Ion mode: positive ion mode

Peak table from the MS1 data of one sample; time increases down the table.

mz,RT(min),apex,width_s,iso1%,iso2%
112.958,8.75,1.7e1,4,-,-
201.009,8.76,1.2e1,3,-,-
110.517,8.77,6.8e0,8,-,-
111.978,8.78,2.8e1,7,-,-
112.514,8.78,1.1e1,4,-,-
156.004,8.78,3.8e0,4,-,-
112.518,8.78,1.6e1,6,-,-
153.001,8.78,6.1e0,5,-,-
199.977,8.80,1.0e1,6,-,-
101.081,8.81,5.1e0,5,-,-
172.973,8.82,1.2e1,3,-,-
100.956,8.82,4.1e0,4,-,-
159.973,8.83,1.6e1,5,-,-
258.892,8.84,2.8e1,5,-,-
111.515,8.84,1.5e1,3,-,-
170.988,8.84,6.6e0,6,-,-
112.956,8.84,1.7e1,4,-,-
141.000,8.84,1.6e1,4,-,-
128.953,8.86,8.8e1,25,-,-
111.521,8.86,3.1e1,3,-,-
139.993,8.87,4.5e1,5,-,-
130.968,8.89,8.7e1,6,-,-
139.990,8.89,3.9e1,11,-,-
154.992,8.89,3.9e1,6,-,-
258.887,8.89,2.2e1,3,-,-
186.959,8.90,7.1e1,4,-,-
131.975,8.90,8.1e0,4,-,-
126.965,8.91,1.2e1,10,-,-
282.920,8.92,1.4e1,7,-,-
101.044,8.92,4.4e0,5,-,-
1705.170,8.93,1.4e1,5,-,-
243.877,8.93,1.2e1,4,-,-
100.508,8.94,3.3e1,25,-,-
145.945,8.94,1.8e1,2,-,-
144.986,8.95,1.5e1,3,-,-
276.192,8.95,3.0e0,3,-,-
101.004,8.95,4.1e0,4,-,-
184.991,8.96,3.4e1,5,-,-
153.987,8.96,1.2e1,6,-,-
114.015,8.96,5.1e0,4,-,-
288.292,8.97,4.2e1,5,-,-
113.032,8.97,5.0e0,4,-,-
149.959,8.98,1.0e1,8,-,-
183.971,8.98,4.1e0,5,-,-
110.016,8.99,3.6e1,7,-,-
241.884,8.99,3.2e1,4,-,-
102.033,8.99,6.1e0,5,-,-
115.966,9.00,3.2e1,3,-,-
171.999,9.00,2.5e1,5,-,-
141.958,9.01,7.2e1,5,-,-
433.242,9.01,3.8e1,5,-,-
460.274,9.01,1.0e1,3,-,-
792.342,9.02,1.0e1,4,-,-
186.962,9.03,7.3e1,4,-,-
791.381,9.03,2.9e1,4,-,-
242.875,9.03,1.1e1,4,-,-
163.989,9.03,7.7e0,3,-,-
299.914,9.03,6.1e0,3,-,-
129.957,9.03,6.1e0,4,-,-
121.068,9.04,8.5e1,5,-,-
169.982,9.04,2.3e1,3,-,-
425.138,9.05,4.8e1,6,-,-
111.515,9.05,1.6e1,6,-,-
129.050,9.05,1.3e1,5,-,-
137.987,9.06,8.1e0,3,-,-
156.968,9.06,2.0e1,5,-,-
113.011,9.06,1.3e1,8,-,-
241.879,9.07,2.2e1,5,-,-
115.959,9.07,1.6e1,5,-,-
112.013,9.08,7.8e1,5,-,-
222.060,9.08,5.7e0,5,-,-
466.226,9.09,8.5e1,5,-,-
267.120,9.09,7.0e1,6,-,-
419.228,9.10,8.3e1,7,-,-
153.130,9.11,3.0e0,5,-,-
144.976,9.11,8.7e0,4,-,-
1023.444,9.11,7.1e0,2,-,-
111.980,9.12,3.6e1,20,-,-
119.050,9.12,1.3e1,4,-,-
101.068,9.12,1.1e1,6,-,-
460.240,9.12,9.1e0,3,-,-
114.074,9.13,6.7e0,3,-,-
127.030,9.13,5.1e0,4,-,-
182.982,9.14,3.0e1,6,-,-
171.999,9.14,2.3e1,5,-,-
141.964,9.15,8.7e1,9,-,-
139.995,9.15,3.4e1,3,-,-
106.073,9.15,1.6e1,7,-,-
321.039,9.16,1.1e1,4,-,-
112.956,9.17,1.8e1,3,-,-
141.014,9.17,1.1e1,4,-,-
466.222,9.17,7.5e1,5,-,-
433.247,9.17,3.9e1,9,-,-
140.991,9.17,2.0e1,4,-,-
100.958,9.17,5.1e0,4,-,-
112.511,9.18,1.2e1,4,-,-
139.029,9.18,7.6e0,6,-,-
130.969,9.19,9.0e1,50,-,-
100.504,9.20,3.0e1,6,-,-
258.894,9.20,1.9e1,4,-,-
129.947,9.20,6.1e0,6,-,-
143.963,9.21,2.3e1,5,-,-
385.182,9.21,1.2e1,4,-,-
140.959,9.21,7.6e0,3,-,-
425.132,9.22,3.8e1,4,-,-
410.172,9.22,5.9e1,2,-,-
137.979,9.22,9.7e0,7,-,-
101.076,9.24,1.0e1,6,-,-
160.983,9.24,5.1e0,6,-,-
159.964,9.25,2.3e1,5,-,-
143.957,9.26,1.7e1,6,-,-
100.012,9.26,8.1e0,8,-,-
100.007,9.27,7.1e0,8,-,-
111.517,9.28,2.4e1,3,-,-
113.016,9.28,1.7e1,4,-,-
125.957,9.28,6.1e0,5,-,-
262.845,9.28,6.1e0,4,-,-
110.522,9.28,5.1e0,3,-,-
141.966,9.29,9.7e1,5,-,-
128.952,9.30,8.8e1,19,-,-
115.963,9.30,3.8e1,4,-,-
241.891,9.30,3.1e1,4,-,-
387.176,9.32,3.8e1,4,-,-
154.992,9.32,2.9e1,5,-,-
102.499,9.32,3.0e0,6,-,-
101.067,9.33,6.2e0,7,-,-
112.958,9.33,2.3e1,4,-,-
110.017,9.34,4.7e1,6,-,-
102.031,9.34,5.1e0,5,-,-
110.520,9.36,8.5e0,8,-,-
102.091,9.36,7.1e0,7,-,-
236.945,9.36,6.1e0,4,-,-
131.928,9.36,5.1e0,4,-,-
140.994,9.37,1.9e1,4,-,-
117.963,9.39,1.5e1,6,-,-
114.075,9.39,8.1e0,5,-,-
145.941,9.40,2.5e1,5,-,-
125.969,9.40,1.4e1,4,-,-
114.971,9.41,1.6e1,3,-,-
101.505,9.41,7.1e0,5,-,-
125.957,9.41,6.1e0,5,-,-
183.993,9.41,5.1e0,5,-,-
137.984,9.42,1.1e1,4,-,-
170.978,9.43,8.1e0,6,-,-
186.964,9.45,7.9e1,4,-,-
110.018,9.45,5.4e1,10,-,-
109.524,9.45,5.1e0,5,-,-
1471.428,9.45,3.0e0,5,-,-
183.993,9.46,5.1e0,5,-,-
100.510,9.47,3.4e1,3,-,-
111.979,9.47,2.8e1,5,-,-
115.962,9.48,3.0e1,6,-,-
155.988,9.48,7.1e0,4,-,-
149.950,9.50,1.1e1,6,-,-
163.991,9.50,5.1e0,5,-,-
141.964,9.50,9.3e1,11,-,-
101.505,9.51,6.4e0,5,-,-
159.966,9.52,2.3e1,5,-,-
156.992,9.54,1.7e1,4,-,-
112.517,9.54,1.6e1,9,-,-
126.967,9.54,1.0e1,5,-,-
100.015,9.54,8.8e0,8,-,-
144.991,9.54,7.8e0,6,-,-
127.964,9.55,7.1e0,3,-,-
953.514,9.55,6.1e0,5,-,-
114.968,9.55,1.5e1,5,-,-
114.014,9.55,6.5e0,6,-,-
114.087,9.55,6.1e0,4,-,-
167.984,9.55,5.1e0,7,-,-
141.963,9.57,9.7e1,19,-,-
129.049,9.58,6.1e0,3,-,-
301.887,9.59,6.1e0,5,-,-
243.880,9.60,1.4e1,5,-,-
159.969,9.61,1.8e1,4,-,-
127.977,9.61,9.9e0,4,-,-
1461.358,9.62,1.1e1,3,-,-
947.905,9.62,8.8e0,5,-,-
115.967,9.63,4.1e1,11,-,-
304.874,9.63,5.1e0,4,-,-
364.132,9.64,8.1e0,4,-,-
213.885,9.65,1.0e1,3,-,-
955.788,9.65,3.0e0,6,-,-
139.989,9.67,4.8e1,22,-,-
142.954,9.67,8.1e0,3,-,-
131.967,9.68,5.1e0,3,-,-
360.790,9.68,4.1e0,3,-,-
186.963,9.70,7.5e1,8,-,-
112.950,9.71,1.2e1,4,-,-
100.012,9.71,7.8e0,5,-,-
1204.522,9.71,3.0e0,3,-,-
169.983,9.72,3.0e1,9,-,-
125.967,9.72,9.1e0,6,-,-
958.219,9.72,4.1e0,5,-,-
638.352,9.72,4.4e0,4,-,-
117.949,9.74,1.1e1,5,-,-
140.995,9.76,2.2e1,2,-,-
144.985,9.76,1.2e1,9,-,-
351.244,9.76,5.1e0,3,-,-
186.966,9.77,8.5e1,4,-,-
111.977,9.77,3.4e1,5,-,-
